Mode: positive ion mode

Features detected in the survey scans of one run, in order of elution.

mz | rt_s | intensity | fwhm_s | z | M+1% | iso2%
276.106 | 131 | 1.6e4 | 2 | - | - | -
559.157 | 131 | 9.2e3 | 2 | - | - | -
561.155 | 131 | 6.6e3 | 2 | - | - | -
267.169 | 131 | 6.2e3 | 2 | - | - | -
291.078 | 131 | 6.1e3 | 2 | - | - | -
309.043 | 131 | 5.7e3 | 2 | - | - | -
243.133 | 131 | 4.6e3 | 2 | - | - | -
255.117 | 131 | 1.9e4 | 2 | 1 | 10 | -
301.131 | 131 | 6.6e3 | 2 | 1 | 15 | -
211.101 | 131 | 6.2e3 | 2 | - | - | -
406.232 | 131 | 5.2e3 | 1 | 3 | 64 | -
233.084 | 131 | 4.8e3 | 2 | - | - | -
349.145 | 131 | 1.4e4 | 2 | 2 | 32 | -
218.977 | 131 | 4.9e3 | 9 | - | - | -
659.335 | 131 | 4.9e3 | 2 | 1 | 34 | -
139.018 | 132 | 9.5e3 | 115 | - | - | -
207.111 | 132 | 7.6e3 | 2 | - | - | -
142.976 | 132 | 2.3e4 | 25 | - | - | -
201.045 | 132 | 6.7e3 | 2 | - | - | -
236.073 | 132 | 5.7e3 | 7 | - | - | -
126.991 | 132 | 4.8e3 | 41 | - | - | -
332.528 | 132 | 4.7e3 | 3 | 3 | 64 | -
389.239 | 132 | 4.6e3 | 2 | - | - | -
232.154 | 133 | 3.7e4 | 3 | 1 | 11 | -
337.131 | 133 | 2.8e4 | 2 | 1 | 14 | -
270.090 | 133 | 8.4e3 | 2 | - | - | -
272.933 | 133 | 6.7e3 | 3 | - | - | -
257.979 | 133 | 6.0e3 | 15 | - | - | -
334.160 | 133 | 4.5e3 | 1 | - | - | -
482.760 | 133 | 4.1e4 | 2 | 2 | 53 | -
417.244 | 133 | 3.9e4 | 2 | 1 | 19 | -
297.169 | 133 | 1.3e4 | 2 | 2 | 35 | -
334.826 | 133 | 7.6e3 | 2 | 3 | 64 | -
272.936 | 133 | 6.4e3 | 3 | - | - | -
501.731 | 133 | 5.2e3 | 2 | 1 | 22 | -
517.264 | 134 | 1.4e4 | 2 | 1 | 24 | -
497.761 | 134 | 5.2e3 | 2 | 2 | 54 | -
384.186 | 134 | 9.3e3 | 2 | 2 | 40 | -
472.756 | 134 | 8.5e3 | 2 | - | - | -
729.412 | 134 | 6.2e3 | 2 | 1 | 42 | -
302.196 | 134 | 4.1e4 | 2 | 1 | 15 | -
606.317 | 135 | 1.4e4 | 2 | 2 | 60 | -
546.787 | 135 | 6.8e3 | 2 | 2 | 53 | -
404.547 | 135 | 6.5e3 | 2 | 3 | 63 | -
265.156 | 135 | 7.4e3 | 2 | - | - | -
244.050 | 135 | 3.1e4 | 2 | - | - | -
210.062 | 135 | 2.5e4 | 2 | - | - | -
586.338 | 135 | 1.8e4 | 2 | 2 | 55 | -
203.026 | 135 | 1.7e4 | 2 | - | - | -
228.072 | 135 | 1.3e4 | 2 | - | - | -
166.039 | 135 | 1.2e4 | 2 | - | - | -
113.523 | 135 | 1.1e4 | 2 | - | - | -
369.017 | 135 | 1.1e4 | 2 | - | - | -
208.028 | 135 | 1.1e4 | 2 | - | - | -
337.216 | 135 | 1.0e4 | 2 | 2 | 35 | -
309.990 | 135 | 8.0e3 | 3 | - | - | -
169.045 | 135 | 7.6e3 | 12 | - | - | -
268.965 | 135 | 7.3e3 | 3 | - | - | -
122.529 | 135 | 7.2e3 | 2 | - | - | -
314.970 | 135 | 6.7e3 | 2 | - | - | -
403.877 | 135 | 6.7e3 | 2 | 3 | 70 | -
218.151 | 135 | 6.5e3 | 70 | 1 | 16 | -
353.048 | 135 | 5.9e3 | 2 | - | - | -
536.804 | 135 | 5.6e3 | 2 | - | - | -
104.518 | 135 | 5.3e3 | 2 | - | - | -
211.062 | 135 | 4.5e3 | 2 | - | - | -
480.265 | 136 | 8.0e3 | 2 | 2 | 40 | -
373.723 | 136 | 8.2e3 | 2 | - | - | -
279.096 | 136 | 7.4e3 | 3 | - | - | -
475.752 | 137 | 1.5e4 | 2 | 2 | 53 | -
203.053 | 137 | 1.2e4 | 2 | - | - | -
416.242 | 137 | 8.7e3 | 3 | 2 | 27 | -
415.735 | 137 | 1.9e4 | 2 | 1 | 12 | -
340.684 | 137 | 1.4e4 | 3 | 2 | 32 | -
265.023 | 137 | 1.1e4 | 2 | - | - | -
446.262 | 137 | 8.4e3 | 3 | - | - | -
329.106 | 137 | 7.6e3 | 2 | - | - | -
529.290 | 137 | 6.8e3 | 2 | 3 | 69 | -
292.599 | 137 | 6.2e3 | 2 | - | - | -
500.922 | 137 | 4.7e3 | 3 | - | - | -
359.657 | 137 | 4.5e3 | 4 | 2 | 33 | -
262.133 | 138 | 1.1e4 | 3 | - | - | -
636.295 | 138 | 7.5e3 | 2 | 2 | 62 | -
647.285 | 138 | 5.2e3 | 1 | 2 | 64 | -
136.062 | 138 | 3.4e4 | 2 | 1 | 6 | -
239.149 | 138 | 1.7e4 | 2 | - | - | -
320.077 | 138 | 1.1e4 | 2 | - | - | -
319.130 | 138 | 9.2e3 | 3 | - | - | -
277.107 | 138 | 5.1e3 | 2 | - | - | -
354.210 | 138 | 5.0e3 | 3 | 2 | 32 | -
439.224 | 138 | 1.4e4 | 2 | 2 | 48 | -
257.975 | 138 | 6.0e3 | 3 | - | - | -
231.907 | 138 | 4.6e3 | 7 | - | - | -
375.189 | 138 | 1.0e4 | 2 | - | - | -
477.256 | 138 | 9.8e3 | 2 | 3 | 64 | -
272.933 | 138 | 6.5e3 | 3 | - | - | -
569.320 | 139 | 1.7e4 | 2 | 2 | 36 | -
524.958 | 139 | 1.1e4 | 2 | 3 | 82 | -
758.419 | 139 | 5.5e3 | 2 | 3 | 134 | -
578.805 | 139 | 4.8e3 | 2 | - | - | -
569.069 | 139 | 1.4e4 | 2 | 2 | 76 | -
393.971 | 139 | 1.3e4 | 2 | 2 | 41 | -
394.224 | 139 | 1.1e4 | 2 | - | - | -
453.916 | 139 | 6.1e3 | 2 | - | - | -
346.224 | 139 | 1.2e4 | 2 | - | - | -
448.240 | 139 | 6.3e3 | 2 | - | - | -
537.785 | 139 | 4.9e3 | 2 | 2 | 69 | -
229.155 | 140 | 1.0e4 | 5 | - | - | -
447.990 | 140 | 6.2e3 | 2 | - | - | -
348.177 | 140 | 5.8e3 | 3 | - | - | -
243.184 | 140 | 3.4e4 | 2 | 2 | 31 | -
373.000 | 140 | 6.3e3 | 2 | - | - | -
170.060 | 140 | 4.1e4 | 2 | 1 | 11 | -
622.327 | 140 | 3.2e4 | 2 | - | - | -
438.588 | 140 | 3.1e4 | 2 | 3 | 68 | -
159.092 | 140 | 2.8e4 | 2 | - | - | -
188.318 | 140 | 2.4e4 | 2 | - | - | -
117.057 | 140 | 2.3e4 | 2 | - | - | -
132.081 | 140 | 2.3e4 | 2 | 1 | 13 | -
115.054 | 140 | 2.1e4 | 2 | - | - | -
289.049 | 140 | 1.8e4 | 2 | - | - | -
442.995 | 140 | 1.7e4 | 2 | 2 | 50 | -
227.078 | 140 | 1.5e4 | 2 | - | - | -
443.246 | 140 | 1.5e4 | 3 | - | - | -
497.863 | 140 | 1.4e4 | 2 | - | - | -
142.065 | 140 | 1.3e4 | 2 | - | - | -
130.065 | 140 | 1.3e4 | 2 | - | - | -
306.039 | 140 | 8.2e3 | 2 | - | - | -
590.985 | 140 | 8.1e3 | 3 | - | - | -
243.044 | 140 | 7.5e3 | 2 | - | - | -
657.374 | 140 | 7.3e3 | 2 | 2 | 59 | -
435.241 | 140 | 6.4e3 | 2 | 2 | 41 | -
160.076 | 140 | 6.2e3 | 2 | - | - | -
452.479 | 140 | 5.8e3 | 2 | - | - | -
498.465 | 140 | 5.5e3 | 2 | - | - | -
505.452 | 140 | 5.1e3 | 2 | - | - | -
622.074 | 141 | 2.3e4 | 3 | 2 | 76 | -
498.064 | 141 | 1.7e4 | 2 | - | - | -
443.242 | 141 | 1.6e4 | 2 | - | - | -
498.264 | 141 | 1.2e4 | 2 | - | - | -
622.829 | 141 | 1.1e4 | 3 | - | - | -
505.654 | 141 | 7.1e3 | 3 | - | - | -
631.811 | 141 | 6.9e3 | 2 | - | - | -
658.836 | 141 | 6.4e3 | 5 | 2 | 60 | -
692.371 | 141 | 5.4e3 | 2 | - | - | -
631.561 | 141 | 4.7e3 | 3 | 2 | 100 | -
452.730 | 141 | 4.6e3 | 3 | - | - | -
590.315 | 141 | 2.2e4 | 3 | 3 | 82 | -
414.907 | 141 | 2.2e4 | 2 | 3 | 65 | -
346.691 | 141 | 5.1e3 | 2 | - | - | -
621.857 | 141 | 4.7e3 | 1 | - | - | -
590.063 | 141 | 8.2e3 | 2 | - | - | -
708.618 | 141 | 6.8e3 | 3 | - | - | -
547.635 | 141 | 6.6e3 | 2 | 3 | 96 | -
472.451 | 141 | 5.4e3 | 3 | - | - | -
472.254 | 141 | 5.0e3 | 3 | - | - | -
708.364 | 142 | 1.0e4 | 2 | 2 | 45 | -
422.147 | 142 | 8.6e3 | 2 | 2 | 38 | -
529.278 | 142 | 8.0e3 | 2 | - | - | -
708.108 | 142 | 7.7e3 | 2 | 2 | 110 | -
567.089 | 142 | 7.3e3 | 3 | - | - | -
639.836 | 142 | 7.1e3 | 2 | 2 | 100 | -
460.754 | 142 | 6.5e3 | 2 | - | - | -
805.334 | 142 | 6.4e3 | 2 | 1 | 32 | -
529.029 | 142 | 5.7e3 | 3 | 2 | 76 | -
325.519 | 142 | 5.3e3 | 2 | 3 | 53 | -
512.069 | 142 | 4.8e3 | 2 | - | - | -
613.994 | 142 | 4.6e3 | 2 | 3 | 112 | -
567.291 | 142 | 4.5e3 | 3 | - | - | -
654.340 | 142 | 4.5e3 | 2 | 2 | 50 | -
211.083 | 142 | 1.2e4 | 2 | - | - | -
708.356 | 142 | 1.1e4 | 3 | - | - | -
640.085 | 142 | 8.6e3 | 2 | - | - | -
566.890 | 142 | 8.4e3 | 2 | - | - | -
512.274 | 142 | 6.9e3 | 2 | - | - | -
234.078 | 142 | 6.6e3 | 3 | - | - | -
378.639 | 142 | 6.6e3 | 3 | - | - | -
567.096 | 142 | 6.3e3 | 3 | - | - | -
566.689 | 142 | 6.1e3 | 3 | - | - | -
461.003 | 142 | 5.9e3 | 2 | - | - | -
512.470 | 142 | 4.4e3 | 2 | - | - | -
543.311 | 142 | 2.7e4 | 2 | 1 | 29 | 7
405.602 | 142 | 7.6e3 | 2 | 2 | 35 | -
367.656 | 142 | 6.6e3 | 2 | 2 | 30 | -
441.332 | 143 | 1.2e4 | 2 | - | - | -
577.263 | 143 | 9.1e3 | 2 | 1 | 30 | -
291.132 | 143 | 7.1e3 | 2 | - | - | -
475.255 | 143 | 1.3e4 | 2 | 2 | 50 | -
475.505 | 143 | 1.2e4 | 2 | 2 | 30 | -
633.334 | 143 | 7.6e3 | 3 | 3 | 99 | -
114.091 | 143 | 4.7e3 | 3 | - | - | -
509.610 | 143 | 1.4e4 | 2 | 3 | 73 | -
480.778 | 143 | 5.1e3 | 2 | 2 | 51 | -
459.242 | 144 | 1.4e4 | 2 | 2 | 43 | -
448.252 | 144 | 1.6e4 | 2 | 2 | 51 | -
456.234 | 144 | 1.3e4 | 2 | 2 | 49 | -
304.494 | 144 | 1.1e4 | 2 | 3 | 48 | -
873.512 | 144 | 9.8e3 | 2 | 1 | 40 | -
472.924 | 144 | 5.7e3 | 2 | 3 | 89 | -
590.304 | 145 | 5.5e3 | 3 | 1 | 24 | -
655.849 | 145 | 3.3e4 | 2 | 2 | 63 | -
261.143 | 145 | 2.6e4 | 2 | 1 | 13 | -
596.323 | 145 | 2.1e4 | 2 | 2 | 62 | -
329.693 | 145 | 1.9e4 | 2 | 2 | 37 | -
450.220 | 145 | 1.5e4 | 2 | 3 | 75 | -
431.572 | 145 | 7.4e3 | 2 | 3 | 69 | -
281.055 | 145 | 5.9e3 | 2 | - | - | -
337.917 | 145 | 5.8e3 | 2 | - | - | -
674.820 | 145 | 5.8e3 | 1 | 2 | 78 | -
466.918 | 145 | 4.6e3 | 2 | - | - | -
389.547 | 145 | 4.5e3 | 2 | - | - | -
442.559 | 145 | 1.3e4 | 2 | 3 | 69 | -
362.191 | 145 | 4.7e3 | 3 | - | - | -
236.070 | 145 | 4.6e3 | 8 | - | - | -
547.621 | 146 | 1.8e4 | 2 | 3 | 82 | -
378.631 | 146 | 1.2e4 | 2 | 2 | 37 | -
326.172 | 146 | 1.6e4 | 2 | - | - | -
283.175 | 146 | 2.6e4 | 2 | 1 | 14 | -
321.130 | 146 | 5.6e3 | 2 | - | - | -
155.155 | 147 | 1.4e4 | 2 | - | - | -
429.233 | 147 | 9.1e3 | 2 | - | - | -
504.936 | 147 | 8.5e3 | 2 | - | - | -
571.299 | 147 | 4.9e3 | 2 | 3 | 87 | -
447.678 | 147 | 4.5e3 | 2 | - | - | -
316.211 | 147 | 9.1e3 | 2 | - | - | -
317.668 | 147 | 6.0e3 | 2 | - | - | -
70.013 | 147 | 5.4e3 | 84 | - | - | -
118.122 | 148 | 5.8e3 | 14 | - | - | -
394.240 | 148 | 4.6e3 | 2 | 3 | 70 | -
328.703 | 148 | 9.3e3 | 3 | 2 | 46 | -
622.315 | 148 | 4.9e3 | 3 | 2 | 67 | -
329.202 | 148 | 4.5e3 | 2 | - | - | -
272.933 | 148 | 6.9e3 | 2 | - | - | -
437.730 | 148 | 4.9e3 | 2 | 2 | 53 | -
547.947 | 149 | 1.5e4 | 2 | 3 | 98 | -
255.942 | 149 | 1.3e4 | 2 | - | - | -
461.249 | 149 | 1.2e4 | 2 | 3 | 60 | -
491.756 | 149 | 6.6e3 | 2 | - | - | -
469.774 | 149 | 6.0e3 | 2 | 2 | 66 | -
301.120 | 149 | 7.4e3 | 4 | - | - | -
691.363 | 149 | 5.6e3 | 3 | 1 | 29 | -
176.554 | 149 | 5.4e3 | 96 | - | - | -
333.877 | 149 | 5.1e3 | 2 | 3 | 58 | -
384.773 | 149 | 1.3e4 | 2 | 2 | 48 | -
424.898 | 149 | 6.9e3 | 2 | 3 | 79 | -
174.022 | 150 | 9.0e3 | 2 | - | - | -
481.246 | 150 | 8.9e3 | 3 | 2 | 46 | -
505.266 | 150 | 6.9e3 | 3 | 3 | 78 | -
423.222 | 150 | 1.2e4 | 2 | - | - | -
438.914 | 150 | 1.4e4 | 2 | - | - | -
439.254 | 150 | 8.7e3 | 2 | - | - | -
222.150 | 150 | 4.9e3 | 1 | - | - | -
198.940 | 151 | 2.3e4 | 2 | - | - | -
188.919 | 151 | 1.6e4 | 1 | - | - | -
273.955 | 151 | 1.2e4 | 34 | - | - | -
231.908 | 151 | 1.2e4 | 3 | - | - | -
120.081 | 151 | 1.2e4 | 1 | - | - | -
151.034 | 151 | 9.0e3 | 83 | - | - | -
280.096 | 151 | 8.5e3 | 2 | - | - | -
558.283 | 151 | 8.3e3 | 2 | - | - | -
101.949 | 151 | 8.2e3 | 5 | - | - | -
216.953 | 151 | 4.9e3 | 2 | - | - | -
259.985 | 151 | 4.6e3 | 1 | - | - | -
585.373 | 151 | 1.0e4 | 2 | - | - | -
257.975 | 151 | 5.3e3 | 5 | - | - | -
167.012 | 152 | 1.7e4 | 114 | - | - | -
392.680 | 152 | 7.6e3 | 2 | - | - | -
112.978 | 152 | 1.3e4 | 113 | - | - | -
765.369 | 152 | 7.7e3 | 2 | 2 | 77 | -
523.234 | 152 | 7.3e3 | 2 | - | - | -
392.930 | 152 | 5.1e3 | 2 | - | - | -
195.087 | 152 | 1.7e4 | 2 | - | - | -
396.869 | 152 | 1.1e4 | 2 | 3 | 65 | -
420.926 | 152 | 1.0e4 | 3 | - | - | -
295.128 | 152 | 8.2e3 | 2 | - | - | -
421.254 | 152 | 6.5e3 | 2 | - | - | -
460.926 | 153 | 2.9e4 | 2 | 3 | 76 | -
690.880 | 153 | 9.1e3 | 2 | 2 | 68 | -
473.572 | 153 | 7.3e3 | 2 | 3 | 82 | -
355.432 | 153 | 6.4e3 | 2 | - | - | -
327.200 | 153 | 3.2e4 | 2 | 1 | 15 | -
406.233 | 153 | 2.6e4 | 2 | 1 | 24 | 6
344.227 | 153 | 2.3e4 | 2 | - | - | -
203.620 | 153 | 1.5e4 | 2 | 2 | 27 | -
180.617 | 153 | 1.1e4 | 2 | 2 | 21 | -
365.157 | 153 | 6.2e3 | 2 | - | - | -
585.299 | 154 | 4.5e3 | 2 | - | - | -
653.323 | 154 | 3.4e4 | 2 | 1 | 33 | -
346.140 | 154 | 1.4e4 | 2 | 2 | 34 | -
231.098 | 154 | 7.1e3 | 2 | - | - | -
422.245 | 154 | 4.8e3 | 2 | 2 | 31 | -
547.761 | 154 | 4.6e3 | 2 | 2 | 62 | -
372.218 | 155 | 3.8e4 | 3 | 2 | 39 | -
291.101 | 155 | 2.0e4 | 1 | - | - | -
463.911 | 155 | 1.8e4 | 2 | 3 | 60 | -
526.292 | 155 | 1.1e4 | 3 | 2 | 37 | -
391.193 | 155 | 9.2e3 | 3 | 2 | 42 | -
743.426 | 155 | 5.4e3 | 3 | - | - | -
695.356 | 155 | 5.4e3 | 3 | 2 | 75 | -
358.199 | 155 | 2.1e4 | 2 | - | - | -
472.289 | 155 | 1.3e4 | 3 | 2 | 47 | -
526.045 | 155 | 1.2e4 | 2 | 2 | 76 | -
543.319 | 155 | 5.6e3 | 3 | 1 | 47 | -
450.761 | 155 | 5.3e3 | 2 | 2 | 64 | -
432.252 | 155 | 7.8e3 | 2 | - | - | -
246.170 | 156 | 9.8e3 | 2 | - | - | -
564.314 | 156 | 5.8e3 | 2 | - | - | -
710.512 | 156 | 2.6e4 | 3 | - | - | -
993.503 | 156 | 2.3e4 | 2 | - | - | -
827.755 | 156 | 2.1e4 | 2 | - | - | -
660.775 | 156 | 2.0e4 | 3 | - | - | -
660.921 | 156 | 1.9e4 | 2 | - | - | -
770.734 | 156 | 1.8e4 | 2 | - | - | -
993.298 | 156 | 1.6e4 | 2 | 1 | 28 | -
834.417 | 156 | 1.6e4 | 3 | 3 | 79 | -
770.567 | 156 | 1.3e4 | 2 | 3 | 123 | -
661.060 | 156 | 1.3e4 | 3 | - | - | -
715.355 | 156 | 1.2e4 | 2 | - | - | -
771.068 | 156 | 1.1e4 | 2 | - | - | -
994.104 | 156 | 9.9e3 | 2 | - | - | -
578.430 | 156 | 9.2e3 | 2 | - | - | -
661.203 | 156 | 8.5e3 | 2 | - | - | -
578.305 | 156 | 8.3e3 | 2 | - | - | -
791.913 | 156 | 8.1e3 | 3 | 3 | 98 | -
452.732 | 156 | 7.9e3 | 3 | - | - | -
660.489 | 156 | 7.8e3 | 2 | - | - | -
678.926 | 156 | 7.4e3 | 2 | - | - | -
782.743 | 156 | 6.6e3 | 2 | - | - | -
770.401 | 156 | 6.6e3 | 3 | 1 | 53 | -
924.676 | 156 | 5.6e3 | 2 | - | - | -
924.876 | 156 | 5.4e3 | 2 | - | - | -
661.343 | 156 | 5.3e3 | 3 | - | - | -
782.914 | 156 | 5.3e3 | 2 | - | - | -
559.774 | 156 | 5.2e3 | 2 | 2 | 58 | -
594.316 | 156 | 4.6e3 | 2 | - | - | -
695.221 | 156 | 4.6e3 | 2 | - | - | -
621.320 | 156 | 3.4e4 | 2 | - | - | -
621.447 | 156 | 3.3e4 | 2 | - | - | -
709.653 | 156 | 3.2e4 | 2 | - | - | -
621.573 | 156 | 2.7e4 | 2 | - | - | -
710.504 | 156 | 2.7e4 | 3 | - | - | -
621.195 | 156 | 2.4e4 | 2 | 2 | 66 | -
993.707 | 156 | 2.0e4 | 2 | - | - | -
828.758 | 156 | 1.8e4 | 3 | - | - | -
993.906 | 156 | 1.5e4 | 2 | - | - | -
660.637 | 156 | 1.4e4 | 2 | - | - | -
834.248 | 156 | 1.3e4 | 2 | 3 | 127 | -
710.647 | 156 | 1.3e4 | 2 | - | - | -
715.499 | 156 | 1.2e4 | 2 | - | - | -
679.069 | 156 | 1.1e4 | 2 | - | - | -
679.209 | 156 | 1.1e4 | 2 | - | - | -
715.646 | 156 | 1.0e4 | 2 | - | - | -
621.820 | 156 | 9.5e3 | 2 | - | - | -
670.924 | 156 | 9.3e3 | 2 | - | - | -
671.068 | 156 | 8.9e3 | 2 | - | - | -
715.214 | 156 | 8.6e3 | 2 | - | - | -
792.078 | 156 | 8.4e3 | 2 | - | - | -
679.357 | 156 | 8.4e3 | 2 | - | - | -
782.575 | 156 | 8.1e3 | 2 | - | - | -
578.181 | 156 | 7.2e3 | 2 | - | - | -
671.208 | 156 | 6.5e3 | 2 | - | - | -
749.390 | 156 | 6.2e3 | 2 | - | - | -
578.549 | 156 | 6.0e3 | 3 | - | - | -
993.103 | 156 | 6.0e3 | 2 | - | - | -
333.177 | 156 | 6.0e3 | 2 | 2 | 41 | -
642.483 | 156 | 5.4e3 | 2 | - | - | -
840.734 | 156 | 5.3e3 | 2 | - | - | -
642.619 | 156 | 5.2e3 | 3 | - | - | -
695.076 | 156 | 5.1e3 | 2 | - | - | -
679.499 | 156 | 5.0e3 | 2 | - | - | -
694.933 | 156 | 4.7e3 | 2 | - | - | -
834.078 | 156 | 4.6e3 | 2 | - | - | -
448.189 | 157 | 1.2e4 | 2 | 3 | 70 | -
207.148 | 157 | 8.3e3 | 2 | - | - | -
670.781 | 157 | 8.1e3 | 2 | 1 | 52 | -
745.419 | 157 | 3.1e4 | 2 | 1 | 32 | -
373.215 | 157 | 1.1e4 | 2 | - | - | -
261.795 | 157 | 7.5e3 | 2 | - | - | -
488.939 | 157 | 4.7e3 | 2 | - | - | -
177.138 | 157 | 4.6e3 | 5 | - | - | -
392.185 | 157 | 1.5e4 | 2 | 2 | 37 | -
384.203 | 157 | 6.4e3 | 2 | 2 | 78 | -
574.492 | 158 | 1.0e4 | 2 | - | - | -
574.697 | 158 | 9.1e3 | 2 | - | - | -
433.204 | 158 | 9.1e3 | 2 | - | - | -
574.294 | 158 | 7.6e3 | 2 | - | - | -
457.046 | 158 | 7.3e3 | 2 | - | - | -
570.554 | 158 | 6.1e3 | 2 | 2 | 97 | -
574.892 | 158 | 5.0e3 | 2 | - | - | -
456.846 | 158 | 1.2e4 | 2 | - | - | -
456.648 | 158 | 1.1e4 | 2 | - | - | -
570.808 | 158 | 7.6e3 | 2 | - | - | -
236.999 | 158 | 4.7e3 | 15 | - | - | -
677.641 | 158 | 7.9e3 | 2 | - | - | -
677.495 | 158 | 7.5e3 | 2 | - | - | -
677.358 | 158 | 6.7e3 | 3 | - | - | -
593.063 | 158 | 5.6e3 | 2 | - | - | -
677.781 | 158 | 5.3e3 | 2 | - | - | -
592.935 | 158 | 5.3e3 | 2 | - | - | -
733.844 | 158 | 5.2e3 | 2 | - | - | -
